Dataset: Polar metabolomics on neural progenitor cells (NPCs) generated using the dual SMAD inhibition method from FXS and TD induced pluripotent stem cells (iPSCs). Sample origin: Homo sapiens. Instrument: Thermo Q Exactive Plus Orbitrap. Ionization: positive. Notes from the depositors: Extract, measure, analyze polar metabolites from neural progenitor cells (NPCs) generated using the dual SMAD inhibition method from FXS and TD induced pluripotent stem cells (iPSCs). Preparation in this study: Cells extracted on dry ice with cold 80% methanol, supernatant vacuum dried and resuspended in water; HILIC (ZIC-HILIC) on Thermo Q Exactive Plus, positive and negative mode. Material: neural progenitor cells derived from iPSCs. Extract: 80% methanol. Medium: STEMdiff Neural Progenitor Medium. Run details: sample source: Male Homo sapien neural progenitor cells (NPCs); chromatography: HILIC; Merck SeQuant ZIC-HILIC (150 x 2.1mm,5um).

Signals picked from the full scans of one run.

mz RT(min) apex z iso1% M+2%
87.045 7.08 1.1e7 1 5 -
147.022 7.08 1.6e6 - - -
203.053 7.10 8.3e5 1 7 -
146.112 7.13 7.6e5 - - -
88.076 7.15 2.7e6 - - -
113.108 7.15 1.0e6 - - -
87.045 7.17 8.1e6 - - -
173.092 7.17 2.4e6 1 8 -
130.159 7.20 1.8e6 - - -
146.165 7.25 8.5e5 - - -
166.053 7.27 1.8e6 1 5 4
147.022 7.29 6.3e6 1 5 5
269.040 7.34 1.4e6 1 8 -
123.055 7.36 3.4e6 - - -
344.091 7.36 8.7e5 1 14 -
205.068 7.39 9.0e6 1 6 -
247.058 7.39 5.4e6 1 6 2
255.101 7.39 1.8e6 1 8 4
212.095 7.41 1.9e7 - - -
309.042 7.41 7.2e5 - - -
332.118 7.44 1.1e6 1 9 -
214.091 7.44 8.4e5 - - -
183.086 7.46 2.9e6 1 7 -
304.086 7.46 2.2e6 1 5 -
287.060 7.46 1.7e6 1 7 -
129.055 7.46 9.5e5 1 7 -
165.076 7.46 7.3e5 - - -
322.107 7.51 6.8e5 1 12 -
247.140 7.60 3.5e6 1 11 -
178.071 7.65 2.6e7 1 7 1
713.067 7.65 1.8e6 1 8 79
711.070 7.65 1.6e6 1 9 -
338.050 7.65 1.3e6 - - -
114.055 7.65 1.2e6 - - -
252.108 7.65 1.2e6 1 10 -
340.047 7.65 1.1e6 - - -
132.066 7.65 1.0e6 - - -
282.118 7.65 9.8e5 1 13 -
160.060 7.65 9.5e5 - - -
96.045 7.65 8.7e5 1 6 -
709.073 7.65 8.2e5 1 10 -
444.057 7.65 6.8e5 - - -
717.061 7.67 8.2e5 1 8 52
446.054 7.67 7.6e5 - - -
274.092 7.70 1.8e6 1 13 -
302.071 7.72 4.5e6 1 5 4
102.055 7.72 4.5e6 - - -
310.113 7.72 2.1e6 1 13 -
198.097 7.72 1.4e6 - - -
301.074 7.72 1.2e6 - - -
239.139 7.72 1.0e6 1 15 -
380.112 7.72 1.0e6 1 12 -
384.089 7.72 9.1e5 1 15 -
292.103 7.72 8.9e5 1 14 -
192.050 7.72 7.5e5 - - -
180.087 7.72 7.0e5 - - -
203.053 7.74 1.7e6 - - -
307.026 7.74 1.3e6 - - -
213.098 7.77 1.7e6 - - -
90.055 7.77 1.4e6 - - -
205.068 7.77 1.1e6 - - -
164.029 7.77 1.0e6 - - -
111.092 7.77 8.2e5 - - -
74.061 7.79 7.5e6 1 3 -
234.077 7.79 1.7e6 1 10 -
219.134 7.79 1.1e6 - - -
263.074 7.79 1.1e6 1 11 -
120.066 7.82 4.7e7 1 5 -
102.055 7.82 8.9e6 1 5 -
74.097 7.82 3.5e6 - - -
233.035 7.82 1.0e6 - - -
217.062 7.84 3.4e6 1 8 -
113.108 7.84 1.6e6 - - -
314.138 7.84 7.1e5 - - -
90.055 7.86 1.2e7 - - -
129.066 7.86 1.2e7 - - -
195.080 7.86 2.6e6 - - -
132.093 7.86 2.0e6 - - -
251.124 7.86 2.0e6 - - -
132.062 7.86 1.4e6 - - -
666.132 7.86 1.4e6 1 23 -
132.077 7.91 8.3e8 1 0 -
133.080 7.91 3.7e7 1 1 -
114.066 7.91 4.4e6 1 5 -
83.061 7.91 3.8e6 - - -
263.146 7.91 2.1e6 - - -
132.817 7.91 9.0e5 - - -
131.341 7.91 8.5e5 - - -
90.055 7.93 4.9e7 1 3 -
133.074 7.93 8.3e6 1 4 -
336.087 7.93 7.7e5 - - -
258.110 7.96 6.3e7 1 9 1
280.092 7.96 3.7e6 1 11 -
104.107 7.96 1.1e6 - - -
362.083 7.96 7.8e5 - - -
83.061 7.98 1.2e7 1 4 -
110.072 7.98 1.7e6 - - -
129.066 8.00 1.4e8 1 6 1
133.074 8.00 4.7e6 - - -
130.063 8.00 1.2e6 - - -
391.101 8.00 1.1e6 1 16 -
284.080 8.00 7.2e5 - - -
90.055 8.03 5.1e7 - - -
72.081 8.03 1.6e6 - - -
405.209 8.03 8.9e5 1 16 -
309.129 8.05 5.9e6 1 12 -
178.071 8.05 3.2e6 1 6 -
348.070 8.05 3.1e6 1 11 -
88.076 8.05 2.6e6 - - -
331.111 8.05 2.3e6 1 12 -
131.118 8.05 2.0e6 - - -
146.165 8.05 1.3e6 - - -
110.027 8.05 1.0e6 - - -
129.061 8.05 8.6e5 - - -
169.058 8.07 6.4e6 - - -
131.053 8.07 3.4e6 - - -
101.071 8.12 4.8e6 - - -
170.058 8.12 3.9e6 - - -
332.561 8.15 3.6e6 2 23 -
74.097 8.17 3.6e6 - - -
130.044 8.17 2.8e6 - - -
686.098 8.17 1.6e6 1 23 -
130.069 8.17 1.2e6 - - -
130.064 8.17 1.0e6 - - -
229.118 8.17 9.6e5 - - -
664.116 8.19 1.2e7 1 22 6
110.027 8.19 7.2e6 - - -
146.093 8.19 4.0e6 - - -
116.071 8.19 1.2e6 - - -
147.076 8.22 7.1e8 1 5 1
130.050 8.22 5.5e8 1 6 1
84.045 8.22 1.0e8 1 5 -
171.076 8.22 2.1e7 1 8 -
101.071 8.22 1.2e7 1 6 -
148.073 8.22 5.5e6 - - -
123.055 8.22 4.6e6 1 8 -
102.055 8.22 3.0e6 - - -
144.982 8.22 1.0e6 - - -
173.092 8.22 9.9e5 - - -
132.121 8.22 7.6e5 - - -
80.050 8.22 6.9e5 - - -
131.047 8.24 1.9e6 - - -
85.029 8.24 7.3e5 - - -
147.083 8.26 4.5e6 - - -
130.055 8.26 3.9e6 - - -
147.071 8.26 3.8e6 - - -
130.045 8.26 2.6e6 - - -
133.061 8.26 2.1e6 - - -
147.086 8.26 1.1e6 - - -
147.096 8.26 9.5e5 - - -
130.058 8.26 8.8e5 - - -
84.048 8.26 7.3e5 - - -
147.062 8.26 7.2e5 - - -
139.123 8.26 6.9e5 - - -
169.058 8.29 1.2e7 1 6 -
131.118 8.29 1.0e7 - - -
151.048 8.29 1.6e6 - - -
152.032 8.31 9.5e5 - - -
185.032 8.31 9.4e5 - - -
191.040 8.31 7.9e5 - - -
113.108 8.33 1.8e6 - - -
131.053 8.36 1.3e7 - - -
133.061 8.36 8.6e6 1 4 -
88.076 8.36 2.4e6 - - -
155.043 8.36 1.7e6 - - -
87.056 8.36 9.4e5 - - -
365.105 8.36 8.3e5 1 21 -
473.119 8.38 3.3e6 1 17 3
123.055 8.38 3.2e6 - - -
86.060 8.38 7.5e5 - - -
190.071 8.40 4.3e6 1 9 -
172.060 8.40 8.7e5 1 12 -
212.053 8.40 7.3e5 - - -
361.182 8.43 3.0e6 1 13 -
88.076 8.45 2.9e6 - - -
100.112 8.47 9.6e5 1 8 -
104.071 8.50 1.0e7 1 4 -
87.045 8.50 3.5e6 1 5 -
86.061 8.50 2.5e6 1 4 -
615.175 8.50 1.1e6 1 21 14
308.091 8.52 9.4e7 1 11 4
330.073 8.52 1.9e7 1 10 5
74.097 8.52 3.8e6 - - -
72.081 8.52 1.9e6 - - -
179.048 8.52 1.4e6 - - -
637.157 8.52 8.3e5 1 25 -
156.077 8.55 1.3e7 1 7 -
106.050 8.55 3.8e6 - - -
346.047 8.55 3.4e6 1 10 8
110.072 8.55 2.6e6 1 6 4
149.064 8.57 8.6e6 1 16 -
123.055 8.57 3.3e6 - - -
86.097 8.57 7.4e5 - - -
118.061 8.59 1.3e7 1 3 -
148.060 8.62 1.7e8 1 6 1
84.045 8.62 2.9e7 1 4 -
102.055 8.62 9.7e6 1 4 -
106.050 8.62 4.5e6 - - -
76.040 8.62 4.0e6 - - -
513.139 8.62 1.7e6 1 22 -
